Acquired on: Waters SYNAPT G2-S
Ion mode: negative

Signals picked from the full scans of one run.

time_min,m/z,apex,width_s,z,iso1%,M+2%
10.85,491.357,1.8e2,33,-,-,-
10.91,280.899,5.4e2,89,-,-,-
10.91,762.762,4.1e2,113,-,-,-
10.91,846.722,3.9e2,40,-,-,-
10.91,272.886,3.3e2,45,-,-,-
10.91,738.747,3.0e2,92,-,-,-
10.91,714.752,2.9e2,16,-,-,-
10.99,321.211,3.4e2,53,-,-,-
10.99,296.873,2.9e2,109,-,-,-
10.99,628.792,2.5e2,53,-,-,-
11.04,145.924,1.0e3,45,-,-,-
11.04,830.750,5.6e2,43,-,-,-
11.04,842.778,3.9e2,15,-,-,-
11.04,142.926,2.3e2,35,-,-,-
11.04,191.056,1.7e2,40,-,-,-
11.10,385.938,3.6e2,28,-,-,-
11.10,730.814,3.5e2,84,-,-,-
11.10,754.737,2.7e2,36,-,-,-
11.10,653.805,2.5e2,64,-,-,-
11.10,134.865,2.2e2,76,-,-,-
11.10,784.732,1.6e2,36,-,-,-
11.10,213.911,1.5e2,28,-,-,-
11.18,678.802,6.1e2,64,-,-,-
11.18,668.765,3.8e2,76,-,-,-
11.24,712.745,3.0e2,53,-,-,-
11.24,747.792,2.5e2,45,-,-,-
11.24,574.775,2.0e2,16,-,-,-
11.32,266.932,3.1e2,33,-,-,-
11.32,500.833,2.8e2,40,-,-,-
11.32,195.064,1.8e2,36,-,-,-
11.38,101.942,2.7e2,93,-,-,-
11.38,689.828,2.3e2,36,-,-,-
11.38,250.144,2.1e2,84,-,-,-
11.46,239.068,2.4e2,84,-,-,-
11.46,805.754,1.6e2,45,-,-,-
11.51,516.812,3.2e2,33,-,-,-
11.51,814.704,2.0e2,40,-,-,-
11.51,730.728,2.0e2,15,-,-,-
11.57,432.858,5.5e2,48,-,-,-
11.57,125.929,3.6e2,162,-,-,-
11.57,832.744,3.4e2,96,-,-,-
11.57,736.741,3.0e2,80,-,-,-
11.57,379.154,2.2e2,15,-,-,-
11.57,476.836,1.9e2,36,-,-,-
11.57,294.183,1.8e2,56,-,-,-
11.57,576.770,1.7e2,25,-,-,-
11.65,568.830,1.6e3,109,-,-,-
11.65,364.866,4.0e2,25,-,-,-
11.65,794.708,3.3e2,112,-,-,-
11.65,320.980,1.9e2,45,-,-,-
11.65,698.777,1.4e2,41,-,-,-
11.65,258.915,1.4e2,56,-,-,-
11.65,686.744,1.4e2,20,-,-,-
11.65,585.805,1.4e2,40,-,-,-
11.71,622.839,3.7e2,68,-,-,-
11.71,500.826,2.3e2,61,-,-,-
11.71,728.722,2.3e2,84,-,-,-
11.71,605.874,2.1e2,53,-,-,-
11.79,381.231,8.9e2,36,-,-,-
11.79,694.783,4.5e2,56,-,-,-
11.79,622.848,3.3e2,43,-,-,-
11.79,553.870,2.9e2,28,-,-,-
11.79,836.687,2.4e2,68,-,-,-
11.79,838.694,2.2e2,25,-,-,-
11.79,714.756,2.2e2,28,-,-,-
11.79,213.038,2.1e2,84,-,-,-
11.79,792.742,1.7e2,41,-,-,-
11.79,401.924,1.6e2,33,-,-,-
11.84,516.817,4.9e2,92,-,-,-
11.84,839.736,2.4e2,33,-,-,-
11.84,644.761,2.1e2,68,-,-,-
11.84,356.162,1.3e2,25,-,-,-
11.92,774.791,4.6e2,92,-,-,-
11.92,736.759,3.8e2,32,-,-,-
11.92,654.790,3.8e2,71,-,-,-
11.92,757.822,2.4e2,28,-,-,-
11.98,806.730,3.3e2,43,-,-,-
11.98,333.924,3.1e2,32,-,-,-
11.98,842.787,2.4e2,56,-,-,-
11.98,311.202,2.3e2,96,-,-,-
11.98,580.908,1.6e2,23,-,-,-
12.04,764.766,4.1e2,104,-,-,-
12.04,789.769,3.7e2,45,-,-,-
12.04,668.773,3.6e2,20,-,-,-
12.04,323.169,3.2e2,33,-,-,-
12.04,476.839,3.1e2,108,-,-,-
12.04,605.876,2.9e2,48,-,-,-
12.04,673.861,2.8e2,53,1,63,-
12.04,502.845,2.6e2,108,-,-,-
12.04,485.884,2.0e2,43,-,-,-
12.04,840.730,1.8e2,60,-,-,-
12.04,764.808,1.7e2,41,-,-,-
12.12,341.002,3.0e2,53,-,-,-
12.12,386.936,2.8e2,40,-,-,-
12.12,714.746,2.5e2,28,-,-,-
12.12,616.751,2.5e2,33,-,-,-
12.12,737.755,2.1e2,32,-,-,-
12.12,822.765,2.0e2,36,-,-,-
12.12,349.908,1.8e2,48,-,-,-
12.12,686.739,1.7e2,33,-,-,-
